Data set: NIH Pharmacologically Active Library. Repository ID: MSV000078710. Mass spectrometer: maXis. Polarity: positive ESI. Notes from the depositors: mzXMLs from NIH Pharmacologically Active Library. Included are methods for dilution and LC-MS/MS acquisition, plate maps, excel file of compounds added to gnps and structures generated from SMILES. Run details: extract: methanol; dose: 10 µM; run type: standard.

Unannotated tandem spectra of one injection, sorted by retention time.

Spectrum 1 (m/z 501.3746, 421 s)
ions <- data.frame(mz = c(121.016, 137.006, 138.984, 154.999, 156.014, 171.021, 184.885, 193.013, 193.115, 207.026, 209.021, 211.025, 213.037, 215.174, 245.154, 263.174, 297.189, 317.217, 322.864, 325.254, 335.221, 337.097, 346.228, 347.291, 395.226, 404.271, 418.349, 431.291, 440.261, 472.104, 477.247, 484.571, 501.376),
  ab = c(23, 17, 17, 43, 15, 20, 11, 19, 18, 14, 11, 16, 11, 21, 14, 12, 19, 13, 12, 18, 17, 14, 13, 19, 19, 15, 9, 11, 17, 16, 21, 16, 100))

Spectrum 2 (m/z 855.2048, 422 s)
ions <- data.frame(mz = c(145.063, 149.048, 181.135, 223.061, 283.054, 299.961, 300.071, 301.065, 341.018, 355.068, 356.065, 361.030, 375.030, 420.216, 450.012, 455.997, 475.731, 500.156, 537.385, 547.420, 550.139, 601.349, 628.348, 640.867, 659.124, 685.436, 715.528, 731.131, 740.417, 808.995, 839.355, 849.557, 851.536, 852.530, 853.578, 855.204),
  ab = c(24, 19, 28, 17, 15, 19, 20, 22, 19, 18, 16, 15, 25, 23, 21, 17, 18, 19, 15, 17, 15, 15, 29, 18, 19, 21, 17, 19, 16, 42, 16, 16, 21, 17, 27, 100))

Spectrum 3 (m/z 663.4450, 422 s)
ions <- data.frame(mz = c(148.068, 155.033, 279.150, 283.263, 299.182, 309.263, 311.125, 311.300, 320.864, 326.022, 327.071, 328.085, 352.844, 363.173, 363.913, 373.202, 383.132, 385.228, 401.211, 439.204, 440.210, 449.303, 495.275, 496.257, 497.258, 497.291, 551.329, 552.300, 552.330, 552.592, 554.334, 555.042, 607.379, 608.383, 634.504, 660.392),
  ab = c(32, 29, 23, 25, 25, 19, 20, 28, 26, 20, 36, 19, 29, 34, 30, 25, 49, 20, 25, 51, 64, 22, 38, 51, 24, 28, 100, 25, 23, 27, 23, 23, 22, 24, 30, 37))

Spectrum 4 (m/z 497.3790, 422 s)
ions <- data.frame(mz = c(121.013, 124.071, 151.096, 153.010, 155.065, 157.017, 158.966, 169.162, 172.011, 177.065, 182.896, 201.991, 223.117, 226.894, 236.093, 239.112, 273.032, 301.151, 310.167, 310.735, 329.290, 337.152, 339.245, 344.848, 359.979, 381.238, 398.008, 400.785, 434.853, 436.120, 439.214, 457.243, 495.564),
  ab = c(51, 100, 72, 87, 83, 92, 62, 79, 45, 55, 28, 66, 59, 38, 79, 62, 62, 53, 59, 55, 75, 62, 60, 26, 66, 57, 89, 42, 64, 100, 77, 57, 60))

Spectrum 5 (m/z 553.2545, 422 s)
ions <- data.frame(mz = c(107.083, 117.961, 156.977, 170.995, 183.963, 200.929, 216.768, 224.893, 226.951, 281.058, 299.927, 345.280, 354.787, 358.033, 367.907, 391.169, 397.861, 419.174, 420.183, 431.820, 450.527, 450.966, 471.331, 477.169, 503.826, 511.489, 522.349, 549.331, 550.625, 551.358, 551.631, 553.254),
  ab = c(21, 14, 14, 14, 17, 22, 16, 14, 16, 14, 14, 18, 12, 12, 17, 17, 19, 29, 11, 16, 16, 13, 13, 13, 14, 18, 13, 17, 36, 13, 16, 100))

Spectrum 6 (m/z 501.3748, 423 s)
ions <- data.frame(mz = c(122.016, 137.009, 146.098, 153.000, 165.005, 167.149, 200.058, 211.017, 231.228, 241.775, 247.193, 258.190, 298.164, 312.158, 330.953, 340.251, 360.810, 362.195, 387.763, 394.771, 400.254, 409.232, 424.806, 456.329, 496.801, 499.364, 501.376),
  ab = c(10, 10, 12, 14, 11, 13, 9, 12, 9, 13, 12, 9, 11, 12, 10, 8, 13, 17, 7, 9, 7, 12, 11, 13, 6, 7, 100))

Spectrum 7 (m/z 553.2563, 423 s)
ions <- data.frame(mz = c(115.968, 117.961, 119.088, 133.981, 157.037, 184.899, 211.210, 213.121, 225.051, 271.088, 276.105, 294.256, 303.006, 315.168, 320.914, 347.770, 377.211, 381.075, 381.168, 397.099, 419.155, 419.196, 421.191, 453.955, 462.981, 478.017, 485.215, 496.251, 497.258, 512.692, 515.738, 545.959, 550.627, 551.356, 551.631, 553.253),
  ab = c(12, 27, 14, 13, 16, 15, 15, 14, 14, 16, 12, 12, 13, 15, 14, 14, 12, 11, 14, 13, 18, 16, 19, 12, 14, 15, 12, 11, 13, 14, 16, 13, 14, 19, 30, 100))

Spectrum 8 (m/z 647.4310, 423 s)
ions <- data.frame(mz = c(122.009, 155.145, 203.084, 222.200, 346.246, 359.239, 374.321, 385.173, 405.271, 411.825, 421.445, 455.190, 483.310, 487.393, 523.082, 556.886, 569.473, 577.351, 601.164, 619.464, 628.039, 643.258, 643.444, 645.364, 645.420, 645.460, 645.551, 645.799, 647.433),
  ab = c(26, 28, 24, 20, 16, 5, 27, 16, 31, 13, 28, 9, 20, 20, 21, 16, 6, 25, 25, 14, 18, 15, 22, 8, 12, 17, 22, 14, 100))

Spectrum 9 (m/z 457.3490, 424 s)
ions <- data.frame(mz = c(123.054, 123.078, 137.009, 137.100, 166.119, 184.885, 191.134, 209.001, 224.129, 233.054, 251.177, 271.134, 288.285, 291.147, 297.124, 298.869, 315.115, 332.345, 337.101, 345.180, 365.331, 387.226, 389.203, 391.267, 409.171, 417.202, 423.281, 426.058, 450.856, 452.781, 454.409, 455.317, 455.823, 457.351),
  ab = c(2, 5, 7, 7, 8, 9, 7, 6, 3, 7, 10, 6, 11, 12, 4, 8, 9, 9, 6, 5, 8, 6, 9, 8, 9, 5, 9, 7, 4, 3, 7, 7, 2, 100))

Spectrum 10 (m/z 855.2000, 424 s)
ions <- data.frame(mz = c(133.981, 190.123, 209.009, 238.254, 268.023, 285.016, 302.071, 309.204, 330.808, 337.240, 342.004, 343.013, 343.223, 377.311, 380.259, 386.064, 415.297, 431.862, 462.767, 480.073, 482.038, 482.260, 499.995, 511.053, 652.706, 663.597, 711.339, 720.792, 727.874, 761.167, 810.539, 825.201, 852.634, 853.570, 853.624, 855.199),
  ab = c(22, 26, 16, 17, 20, 14, 19, 15, 16, 22, 16, 15, 19, 14, 21, 15, 18, 14, 16, 15, 19, 18, 19, 14, 16, 16, 14, 17, 15, 14, 15, 22, 19, 22, 21, 100))

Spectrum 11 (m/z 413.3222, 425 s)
ions <- data.frame(mz = c(107.968, 117.957, 119.088, 123.118, 133.107, 148.109, 148.946, 171.990, 184.880, 187.067, 188.139, 205.154, 209.116, 215.087, 227.113, 270.188, 271.144, 277.181, 286.085, 287.042, 293.175, 300.137, 301.051, 301.139, 330.197, 353.117, 369.252, 379.158, 379.406, 396.445, 397.409, 410.247, 410.380, 411.288, 411.385, 413.326),
  ab = c(14, 13, 18, 21, 14, 12, 15, 14, 10, 11, 11, 11, 13, 14, 16, 11, 21, 14, 12, 11, 17, 16, 10, 16, 10, 14, 16, 12, 11, 10, 10, 21, 10, 10, 12, 100))

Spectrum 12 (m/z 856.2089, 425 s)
ions <- data.frame(mz = c(133.082, 133.983, 155.075, 158.961, 184.888, 268.972, 291.983, 299.062, 305.244, 343.010, 357.073, 357.337, 360.017, 401.905, 439.268, 447.907, 497.386, 503.696, 518.744, 520.304, 538.862, 558.917, 590.471, 638.974, 652.533, 659.405, 668.698, 725.047, 767.682, 837.648, 843.951, 853.029, 853.250, 854.274, 854.545, 856.198),
  ab = c(26, 24, 25, 23, 17, 19, 31, 22, 17, 19, 22, 23, 17, 19, 20, 21, 16, 16, 17, 20, 17, 18, 24, 16, 17, 16, 29, 17, 18, 18, 18, 24, 21, 19, 22, 100))
